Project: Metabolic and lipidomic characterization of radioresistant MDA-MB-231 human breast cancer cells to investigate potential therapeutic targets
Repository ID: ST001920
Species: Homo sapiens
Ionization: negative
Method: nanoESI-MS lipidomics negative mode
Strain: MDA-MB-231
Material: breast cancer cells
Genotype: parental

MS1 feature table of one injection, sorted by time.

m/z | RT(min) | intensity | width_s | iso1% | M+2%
864.4 | 0.04 | 2.3e3 | 1 | - | -
857.6 | 0.04 | 2.1e3 | 4 | - | -
818.1 | 0.04 | 2.1e3 | 1 | - | -
766.5 | 0.04 | 2.0e3 | 3 | - | -
775.5 | 0.04 | 2.5e3 | 5 | 80 | -
863.2 | 0.04 | 2.0e3 | 1 | - | -
620.7 | 0.04 | 1.9e3 | 3 | - | -
534.3 | 0.05 | 3.8e3 | 6 | - | -
618.2 | 0.05 | 2.9e3 | 3 | - | -
1063.8 | 0.05 | 2.3e3 | 6 | - | -
719.6 | 0.05 | 2.6e3 | 4 | - | -
750.5 | 0.05 | 2.3e3 | 5 | - | -
764.6 | 0.05 | 2.2e3 | 4 | - | -
1061.3 | 0.05 | 2.2e3 | 8 | - | -
812.0 | 0.05 | 1.9e3 | 4 | 65 | -
760.9 | 0.05 | 4.6e3 | 3 | - | -
608.0 | 0.05 | 4.2e3 | 1 | - | -
630.9 | 0.05 | 3.4e3 | 7 | - | -
1054.0 | 0.05 | 2.6e3 | 1 | - | -
1041.5 | 0.05 | 2.4e3 | 4 | - | -
1042.9 | 0.05 | 2.1e3 | 1 | - | -
811.1 | 0.05 | 1.9e3 | 2 | - | -
802.3 | 0.05 | 1.9e3 | 2 | 75 | -
835.6 | 0.05 | 4.5e3 | 6 | - | -
592.4 | 0.05 | 3.8e3 | 4 | - | -
818.6 | 0.05 | 3.0e3 | 3 | - | -
549.7 | 0.05 | 2.4e3 | 2 | - | -
777.5 | 0.05 | 2.1e3 | 5 | - | -
593.5 | 0.05 | 4.8e3 | 4 | - | -
790.4 | 0.05 | 3.7e3 | 4 | - | -
587.6 | 0.05 | 3.4e3 | 4 | - | -
617.1 | 0.05 | 2.9e3 | 1 | - | -
640.1 | 0.05 | 2.8e3 | 4 | - | -
579.3 | 0.05 | 2.8e3 | 4 | - | -
1063.2 | 0.05 | 2.1e3 | 7 | - | -
749.7 | 0.05 | 2.0e3 | 1 | - | -
733.5 | 0.05 | 2.0e3 | 2 | - | -
610.5 | 0.06 | 5.1e3 | 2 | - | -
537.7 | 0.06 | 3.9e3 | 2 | - | -
1065.1 | 0.06 | 2.6e3 | 6 | - | -
1061.0 | 0.06 | 2.1e3 | 1 | - | -
889.8 | 0.06 | 2.0e3 | 1 | - | -
813.2 | 0.06 | 1.9e3 | 2 | - | -
751.6 | 0.06 | 1.9e3 | 2 | - | -
587.9 | 0.06 | 4.8e3 | 6 | - | -
861.6 | 0.06 | 4.0e3 | 2 | 59 | -
550.2 | 0.06 | 3.1e3 | 8 | - | -
593.0 | 0.06 | 2.4e3 | 2 | - | -
583.7 | 0.06 | 4.6e3 | 4 | - | -
626.1 | 0.06 | 2.6e3 | 4 | - | -
534.0 | 0.06 | 2.4e3 | 3 | - | -
883.5 | 0.06 | 2.0e3 | 5 | - | -
611.8 | 0.06 | 4.4e3 | 9 | - | -
599.9 | 0.06 | 2.9e3 | 9 | - | -
806.5 | 0.06 | 2.9e3 | 17 | - | -
568.9 | 0.06 | 1.9e3 | 3 | - | -
568.5 | 0.06 | 3.3e3 | 2 | - | -
784.1 | 0.06 | 3.3e3 | 8 | - | -
606.1 | 0.06 | 2.8e3 | 4 | - | -
1012.6 | 0.06 | 2.1e3 | 9 | - | -
535.8 | 0.07 | 4.9e3 | 4 | - | -
584.0 | 0.07 | 4.4e3 | 1 | - | -
580.1 | 0.07 | 3.8e3 | 5 | - | -
790.4 | 0.07 | 3.6e3 | 5 | - | -
548.9 | 0.07 | 2.2e3 | 7 | - | -
1042.5 | 0.07 | 2.0e3 | 10 | - | -
842.6 | 0.07 | 2.0e3 | 3 | - | -
508.7 | 0.07 | 4.3e3 | 4 | - | -
558.1 | 0.07 | 3.6e3 | 6 | - | -
883.6 | 0.07 | 2.9e3 | 6 | - | -
806.2 | 0.07 | 2.3e3 | 6 | - | -
582.2 | 0.07 | 4.8e3 | 6 | - | -
809.8 | 0.07 | 2.9e3 | 5 | - | -
619.1 | 0.07 | 2.4e3 | 1 | - | -
818.1 | 0.07 | 2.3e3 | 2 | - | -
844.6 | 0.07 | 2.3e3 | 3 | 72 | -
821.6 | 0.07 | 2.2e3 | 10 | - | -
641.4 | 0.07 | 2.1e3 | 1 | - | -
630.9 | 0.07 | 2.6e3 | 7 | - | -
775.7 | 0.07 | 2.3e3 | 2 | - | -
654.6 | 0.07 | 1.9e3 | 2 | - | -
622.6 | 0.07 | 1.9e3 | 3 | - | -
615.9 | 0.08 | 4.5e3 | 5 | - | -
538.5 | 0.08 | 4.4e3 | 4 | - | -
718.6 | 0.08 | 3.7e3 | 3 | - | -
551.1 | 0.08 | 3.3e3 | 11 | - | -
834.4 | 0.08 | 2.8e3 | 6 | - | -
569.2 | 0.08 | 2.4e3 | 7 | - | -
601.9 | 0.08 | 2.0e3 | 3 | - | -
722.6 | 0.08 | 1.9e3 | 4 | - | -
614.0 | 0.08 | 3.9e3 | 3 | - | -
510.6 | 0.08 | 3.6e3 | 9 | - | -
639.9 | 0.08 | 2.8e3 | 3 | - | -
484.3 | 0.08 | 2.0e3 | 5 | - | -
804.5 | 0.08 | 2.6e3 | 11 | - | -
600.1 | 0.08 | 2.6e3 | 1 | - | -
1069.6 | 0.08 | 2.4e3 | 2 | - | -
630.4 | 0.08 | 2.1e3 | 2 | - | -
539.1 | 0.08 | 4.8e3 | 9 | - | -
748.6 | 0.08 | 4.1e3 | 4 | - | -
762.4 | 0.08 | 3.0e3 | 10 | - | -
819.5 | 0.08 | 2.4e3 | 9 | 73 | -
620.3 | 0.08 | 2.3e3 | 4 | - | -
830.2 | 0.08 | 2.2e3 | 2 | - | -
641.2 | 0.08 | 2.1e3 | 7 | - | -
551.7 | 0.08 | 1.9e3 | 2 | - | -
761.1 | 0.08 | 4.8e3 | 4 | - | -
589.1 | 0.08 | 4.2e3 | 6 | - | -
776.6 | 0.09 | 2.9e3 | 2 | - | -
816.5 | 0.09 | 2.2e3 | 6 | - | -
539.5 | 0.09 | 4.0e3 | 1 | - | -
633.9 | 0.09 | 2.2e3 | 2 | - | -
626.3 | 0.09 | 2.1e3 | 2 | - | -
596.7 | 0.09 | 2.8e3 | 1 | - | -
590.9 | 0.09 | 2.6e3 | 1 | - | -
560.6 | 0.09 | 4.3e3 | 1 | - | -
557.2 | 0.09 | 3.7e3 | 5 | - | -
805.5 | 0.09 | 3.4e3 | 4 | - | -
539.9 | 0.09 | 2.6e3 | 10 | - | -
913.7 | 0.09 | 2.1e3 | 6 | - | -
620.1 | 0.09 | 1.9e3 | 9 | - | -
534.5 | 0.10 | 3.9e3 | 1 | - | -
576.0 | 0.10 | 3.4e3 | 6 | - | -
551.4 | 0.10 | 2.9e3 | 5 | - | -
634.3 | 0.10 | 2.6e3 | 4 | - | -
510.1 | 0.10 | 2.6e3 | 5 | - | -
614.9 | 0.10 | 2.0e3 | 3 | - | -
559.9 | 0.10 | 3.4e3 | 4 | - | -
1067.2 | 0.10 | 2.5e3 | 4 | - | -
1066.2 | 0.10 | 2.1e3 | 4 | - | -
595.6 | 0.10 | 4.3e3 | 3 | - | -
1064.3 | 0.10 | 2.3e3 | 8 | - | -
606.2 | 0.10 | 2.0e3 | 1 | - | -
722.6 | 0.10 | 2.0e3 | 6 | 58 | -
836.7 | 0.10 | 2.4e3 | 1 | 59 | -
1070.0 | 0.10 | 2.2e3 | 1 | - | -
1065.8 | 0.10 | 2.1e3 | 3 | - | -
590.2 | 0.11 | 4.3e3 | 6 | - | -
511.5 | 0.11 | 2.5e3 | 2 | - | -
1040.7 | 0.11 | 2.4e3 | 1 | - | -
746.5 | 0.11 | 2.2e3 | 4 | - | -
837.5 | 0.11 | 2.2e3 | 3 | - | -
484.2 | 0.11 | 2.0e3 | 13 | - | -
784.1 | 0.11 | 3.8e3 | 3 | - | -
549.1 | 0.11 | 2.8e3 | 4 | - | -
581.0 | 0.11 | 2.8e3 | 3 | - | -
757.8 | 0.11 | 2.7e3 | 3 | - | -
774.5 | 0.11 | 2.2e3 | 8 | - | -
508.6 | 0.11 | 3.6e3 | 2 | - | -
626.2 | 0.11 | 2.4e3 | 3 | - | -
819.5 | 0.11 | 2.3e3 | 2 | - | -
766.5 | 0.11 | 2.0e3 | 7 | - | -
575.6 | 0.11 | 2.4e3 | 2 | - | -
1014.5 | 0.11 | 2.2e3 | 5 | - | -
1061.0 | 0.11 | 2.0e3 | 2 | - | -
578.9 | 0.11 | 2.8e3 | 6 | - | -
774.3 | 0.11 | 2.2e3 | 3 | - | -
548.0 | 0.11 | 2.0e3 | 2 | - | -
778.6 | 0.11 | 1.9e3 | 1 | - | -
747.0 | 0.11 | 1.9e3 | 1 | - | -
612.3 | 0.12 | 4.8e3 | 5 | - | -
608.2 | 0.12 | 4.4e3 | 1 | - | -
864.6 | 0.12 | 4.2e3 | 4 | - | -
550.1 | 0.12 | 3.6e3 | 7 | - | -
567.7 | 0.12 | 3.0e3 | 2 | 55 | -
750.6 | 0.12 | 2.7e3 | 5 | - | -
540.1 | 0.12 | 2.6e3 | 3 | - | -
633.3 | 0.12 | 2.2e3 | 4 | - | -
749.6 | 0.12 | 2.2e3 | 5 | - | -
832.5 | 0.12 | 2.1e3 | 9 | - | -
601.2 | 0.12 | 2.0e3 | 7 | - | -
785.3 | 0.12 | 5.1e3 | 2 | - | -
591.2 | 0.12 | 4.1e3 | 5 | - | -
511.3 | 0.12 | 3.7e3 | 1 | 40 | -
861.6 | 0.12 | 3.6e3 | 3 | - | -
718.7 | 0.12 | 3.5e3 | 2 | - | -
569.2 | 0.12 | 3.2e3 | 7 | - | -
889.6 | 0.12 | 3.0e3 | 9 | - | -
834.5 | 0.12 | 2.8e3 | 9 | - | -
549.7 | 0.12 | 2.2e3 | 2 | - | -
859.5 | 0.12 | 2.0e3 | 2 | - | -
622.5 | 0.12 | 1.9e3 | 1 | - | -
609.4 | 0.12 | 4.7e3 | 4 | - | -
537.9 | 0.12 | 4.3e3 | 2 | - | -
552.2 | 0.12 | 3.4e3 | 11 | - | -
596.9 | 0.12 | 2.3e3 | 2 | - | -
1089.1 | 0.12 | 2.3e3 | 5 | - | -
1036.8 | 0.12 | 1.9e3 | 7 | - | -
559.7 | 0.12 | 2.7e3 | 1 | - | -
775.6 | 0.12 | 2.5e3 | 8 | - | -
716.6 | 0.12 | 2.4e3 | 2 | - | -
820.5 | 0.12 | 2.0e3 | 3 | - | -
773.7 | 0.12 | 2.0e3 | 9 | - | -
777.5 | 0.12 | 1.9e3 | 4 | - | -
534.3 | 0.12 | 3.1e3 | 2 | - | -
557.7 | 0.12 | 2.4e3 | 1 | - | -
1060.5 | 0.12 | 2.2e3 | 5 | - | -
773.5 | 0.12 | 2.0e3 | 9 | - | -
617.0 | 0.13 | 2.8e3 | 3 | - | -
642.1 | 0.13 | 2.5e3 | 8 | - | -
632.6 | 0.13 | 2.4e3 | 5 | - | -
533.0 | 0.13 | 2.4e3 | 8 | - | -
836.8 | 0.13 | 2.3e3 | 1 | - | -
623.8 | 0.13 | 2.1e3 | 2 | - | -
1088.2 | 0.13 | 2.0e3 | 2 | - | -
885.3 | 0.13 | 5.1e3 | 1 | 83 | -
818.5 | 0.13 | 3.9e3 | 2 | - | -
607.4 | 0.13 | 3.5e3 | 2 | - | -
566.9 | 0.13 | 3.1e3 | 3 | - | -
1040.5 | 0.13 | 2.9e3 | 7 | - | -
784.6 | 0.13 | 2.7e3 | 1 | - | -
831.3 | 0.13 | 2.5e3 | 2 | - | -
628.3 | 0.13 | 2.0e3 | 7 | - | -
578.2 | 0.13 | 5.1e3 | 6 | - | -
887.2 | 0.13 | 4.3e3 | 1 | - | -
592.2 | 0.13 | 4.2e3 | 4 | - | -
718.6 | 0.13 | 3.8e3 | 1 | - | -
593.1 | 0.13 | 3.3e3 | 3 | - | -
512.1 | 0.13 | 2.9e3 | 5 | - | -
776.7 | 0.13 | 2.5e3 | 8 | - | -
509.1 | 0.13 | 5.0e3 | 5 | - | -
596.5 | 0.13 | 4.8e3 | 2 | - | -
607.0 | 0.13 | 4.7e3 | 11 | - | -
757.9 | 0.13 | 3.7e3 | 2 | - | -
809.1 | 0.13 | 3.1e3 | 8 | - | -
557.4 | 0.13 | 3.0e3 | 4 | - | -
640.0 | 0.13 | 3.0e3 | 11 | - | -
631.1 | 0.13 | 2.9e3 | 2 | - | -
835.2 | 0.13 | 2.4e3 | 2 | - | -
1088.6 | 0.13 | 2.0e3 | 7 | - | -
838.5 | 0.13 | 1.9e3 | 9 | 68 | -
1089.3 | 0.13 | 1.9e3 | 1 | - | -
810.5 | 0.14 | 2.9e3 | 5 | - | -
630.1 | 0.14 | 2.5e3 | 3 | - | -
626.1 | 0.14 | 2.4e3 | 4 | - | -
534.4 | 0.14 | 4.9e3 | 4 | - | -
835.7 | 0.14 | 4.3e3 | 2 | - | -
833.6 | 0.14 | 3.3e3 | 3 | - | -
748.7 | 0.14 | 3.1e3 | 1 | - | -
598.1 | 0.14 | 2.8e3 | 11 | - | -
606.2 | 0.14 | 2.7e3 | 4 | - | -
1062.3 | 0.14 | 2.3e3 | 5 | - | -
634.8 | 0.14 | 1.9e3 | 2 | - | -
639.6 | 0.14 | 1.9e3 | 2 | - | -
582.1 | 0.14 | 3.5e3 | 6 | - | -
807.2 | 0.14 | 3.2e3 | 1 | - | -
1065.8 | 0.14 | 2.3e3 | 7 | - | -
774.5 | 0.14 | 2.3e3 | 1 | - | -
576.8 | 0.14 | 2.1e3 | 4 | - | -
813.5 | 0.14 | 1.9e3 | 2 | - | -
549.4 | 0.14 | 2.4e3 | 8 | - | -
511.1 | 0.14 | 4.8e3 | 10 | - | -
785.2 | 0.14 | 4.8e3 | 4 | - | -
1012.5 | 0.14 | 2.2e3 | 9 | - | -
888.8 | 0.14 | 2.2e3 | 1 | - | -
1014.5 | 0.14 | 2.1e3 | 11 | - | -
840.5 | 0.14 | 2.0e3 | 4 | - | -
792.6 | 0.14 | 1.9e3 | 7 | - | -
748.6 | 0.15 | 3.8e3 | 10 | 56 | -
836.1 | 0.15 | 2.8e3 | 3 | - | -
833.0 | 0.15 | 2.3e3 | 6 | - | -
883.7 | 0.15 | 2.3e3 | 2 | - | -
764.6 | 0.15 | 2.0e3 | 4 | - | -
595.2 | 0.15 | 4.7e3 | 6 | - | -
600.0 | 0.15 | 3.2e3 | 5 | - | -
1014.7 | 0.15 | 2.3e3 | 5 | - | -
819.4 | 0.15 | 2.3e3 | 8 | - | -
618.5 | 0.15 | 2.3e3 | 3 | - | -
1039.8 | 0.15 | 2.3e3 | 10 | - | -
624.2 | 0.15 | 2.2e3 | 8 | - | -
1063.3 | 0.15 | 2.1e3 | 1 | - | -
631.5 | 0.15 | 2.0e3 | 1 | - | -
862.5 | 0.15 | 2.0e3 | 3 | - | -
886.7 | 0.15 | 4.1e3 | 3 | - | -
576.1 | 0.15 | 3.6e3 | 6 | - | -
551.1 | 0.15 | 3.3e3 | 7 | - | -
597.4 | 0.15 | 2.6e3 | 4 | - | -
719.5 | 0.15 | 2.4e3 | 10 | - | -
844.5 | 0.15 | 2.1e3 | 13 | 73 | -
1068.7 | 0.15 | 2.1e3 | 3 | - | -
1036.4 | 0.15 | 2.0e3 | 6 | - | -
749.8 | 0.15 | 1.9e3 | 3 | - | -
587.9 | 0.15 | 4.7e3 | 11 | - | -
612.9 | 0.15 | 4.5e3 | 3 | - | -
509.4 | 0.15 | 4.3e3 | 2 | - | -
558.5 | 0.15 | 4.2e3 | 7 | - | -
783.7 | 0.15 | 2.7e3 | 4 | - | -
626.3 | 0.15 | 2.4e3 | 5 | - | -
579.6 | 0.15 | 2.2e3 | 2 | - | -
816.1 | 0.15 | 1.9e3 | 1 | - | -
578.2 | 0.16 | 5.0e3 | 8 | 61 | -
863.6 | 0.16 | 4.5e3 | 6 | - | -
861.6 | 0.16 | 3.7e3 | 6 | 77 | -
831.4 | 0.16 | 2.6e3 | 11 | - | -
1039.5 | 0.16 | 2.2e3 | 3 | - | -
790.4 | 0.16 | 3.5e3 | 8 | - | -
590.4 | 0.16 | 3.0e3 | 1 | - | -
597.0 | 0.16 | 2.7e3 | 3 | - | -
624.0 | 0.16 | 2.4e3 | 6 | - | -
634.4 | 0.16 | 2.3e3 | 6 | - | -
1066.8 | 0.16 | 2.0e3 | 7 | - | -
804.6 | 0.16 | 2.0e3 | 6 | - | -
838.6 | 0.16 | 2.0e3 | 6 | - | -
777.6 | 0.16 | 2.0e3 | 5 | - | -
553.2 | 0.16 | 2.0e3 | 3 | - | -
580.2 | 0.16 | 3.5e3 | 3 | - | -
888.6 | 0.16 | 3.4e3 | 10 | 68 | -
757.5 | 0.16 | 2.7e3 | 4 | - | -
641.5 | 0.16 | 2.0e3 | 4 | - | -
588.1 | 0.16 | 3.9e3 | 2 | - | -
587.7 | 0.16 | 3.8e3 | 2 | - | -
1040.6 | 0.16 | 2.9e3 | 11 | - | -
540.4 | 0.16 | 2.6e3 | 1 | 53 | -
888.3 | 0.16 | 2.0e3 | 1 | - | -
538.2 | 0.17 | 5.0e3 | 5 | - | -
590.1 | 0.17 | 4.5e3 | 9 | - | -
808.7 | 0.17 | 3.9e3 | 6 | - | -
568.5 | 0.17 | 3.8e3 | 2 | - | -
618.1 | 0.17 | 3.3e3 | 6 | - | -
809.5 | 0.17 | 3.2e3 | 3 | - | -
508.6 | 0.17 | 3.1e3 | 1 | - | -
633.2 | 0.17 | 2.7e3 | 2 | - | -
591.7 | 0.17 | 2.5e3 | 2 | - | -
632.4 | 0.17 | 2.5e3 | 3 | - | -
635.2 | 0.17 | 2.2e3 | 3 | - | -
636.1 | 0.17 | 2.2e3 | 10 | - | -
745.6 | 0.17 | 2.0e3 | 7 | - | -
596.1 | 0.17 | 4.9e3 | 10 | - | -
759.6 | 0.17 | 4.0e3 | 3 | - | -
864.7 | 0.17 | 3.5e3 | 5 | - | -
810.3 | 0.17 | 3.3e3 | 10 | - | -
631.1 | 0.17 | 2.9e3 | 11 | - | -
595.2 | 0.17 | 5.1e3 | 5 | - | -
568.0 | 0.17 | 4.7e3 | 2 | - | -
557.0 | 0.17 | 3.9e3 | 6 | - | -
805.5 | 0.17 | 3.4e3 | 7 | - | -
818.5 | 0.17 | 3.1e3 | 4 | - | -
593.4 | 0.17 | 3.0e3 | 3 | - | -
581.1 | 0.17 | 2.9e3 | 4 | - | -
634.1 | 0.17 | 2.7e3 | 9 | - | -
533.3 | 0.17 | 2.6e3 | 3 | - | -
622.1 | 0.17 | 2.4e3 | 10 | - | -
791.5 | 0.17 | 2.3e3 | 10 | - | -
636.8 | 0.17 | 2.1e3 | 11 | - | -
649.1 | 0.17 | 2.0e3 | 8 | 67 | -
559.6 | 0.17 | 5.1e3 | 3 | - | -
807.2 | 0.17 | 4.5e3 | 10 | - | -
889.6 | 0.17 | 3.0e3 | 6 | - | -
512.0 | 0.17 | 2.2e3 | 5 | - | -
716.7 | 0.17 | 2.0e3 | 2 | - | -
510.1 | 0.17 | 2.9e3 | 10 | - | -
746.6 | 0.17 | 2.1e3 | 12 | - | -
733.3 | 0.17 | 2.0e3 | 2 | - | -
789.6 | 0.18 | 3.9e3 | 3 | - | -
616.3 | 0.18 | 3.5e3 | 1 | - | -
758.5 | 0.18 | 3.1e3 | 3 | - | -
540.2 | 0.18 | 3.1e3 | 12 | - | -
774.6 | 0.18 | 2.8e3 | 5 | 54 | -
616.9 | 0.18 | 2.7e3 | 4 | - | -
834.6 | 0.18 | 2.7e3 | 6 | - | -
534.0 | 0.18 | 2.6e3 | 2 | - | -
883.6 | 0.18 | 2.4e3 | 3 | - | -
820.5 | 0.18 | 1.9e3 | 5 | - | -
886.6 | 0.18 | 4.9e3 | 2 | - | -
592.2 | 0.18 | 4.8e3 | 5 | 45 | -
609.7 | 0.18 | 4.1e3 | 6 | - | -
790.4 | 0.18 | 4.0e3 | 5 | - | -
567.4 | 0.18 | 3.9e3 | 2 | - | -
718.6 | 0.18 | 3.9e3 | 5 | - | -
578.7 | 0.18 | 2.3e3 | 2 | - | -
833.2 | 0.18 | 2.2e3 | 2 | - | -
834.0 | 0.18 | 2.0e3 | 1 | - | -
1040.3 | 0.18 | 1.9e3 | 2 | - | -
578.4 | 0.18 | 5.0e3 | 2 | 54 | -
582.4 | 0.18 | 4.7e3 | 6 | - | -
567.1 | 0.18 | 3.7e3 | 10 | - | -
593.2 | 0.18 | 3.4e3 | 6 | - | -
722.6 | 0.18 | 2.7e3 | 5 | - | -
837.5 | 0.18 | 2.4e3 | 7 | - | -
844.6 | 0.18 | 2.0e3 | 3 | - | -
744.6 | 0.18 | 1.9e3 | 3 | 73 | -
808.1 | 0.18 | 4.4e3 | 1 | - | -
632.0 | 0.18 | 3.1e3 | 8 | - | -
750.7 | 0.18 | 2.9e3 | 3 | 46 | -
832.0 | 0.18 | 2.6e3 | 19 | - | -
811.9 | 0.18 | 2.1e3 | 19 | 63 | -
620.2 | 0.18 | 2.1e3 | 6 | - | -
607.2 | 0.19 | 4.5e3 | 3 | - | -
790.7 | 0.19 | 3.5e3 | 2 | - | -
1040.7 | 0.19 | 2.8e3 | 11 | - | -
619.2 | 0.19 | 2.1e3 | 12 | - | -
865.6 | 0.19 | 1.9e3 | 13 | - | -
640.5 | 0.19 | 1.9e3 | 5 | - | -
607.0 | 0.19 | 4.1e3 | 5 | - | -
836.6 | 0.19 | 3.7e3 | 5 | 47 | -
539.1 | 0.19 | 4.9e3 | 10 | - | -
1012.7 | 0.19 | 2.3e3 | 4 | - | -
635.9 | 0.19 | 2.2e3 | 13 | - | -
626.6 | 0.19 | 2.0e3 | 1 | - | -
508.6 | 0.19 | 3.9e3 | 2 | - | -
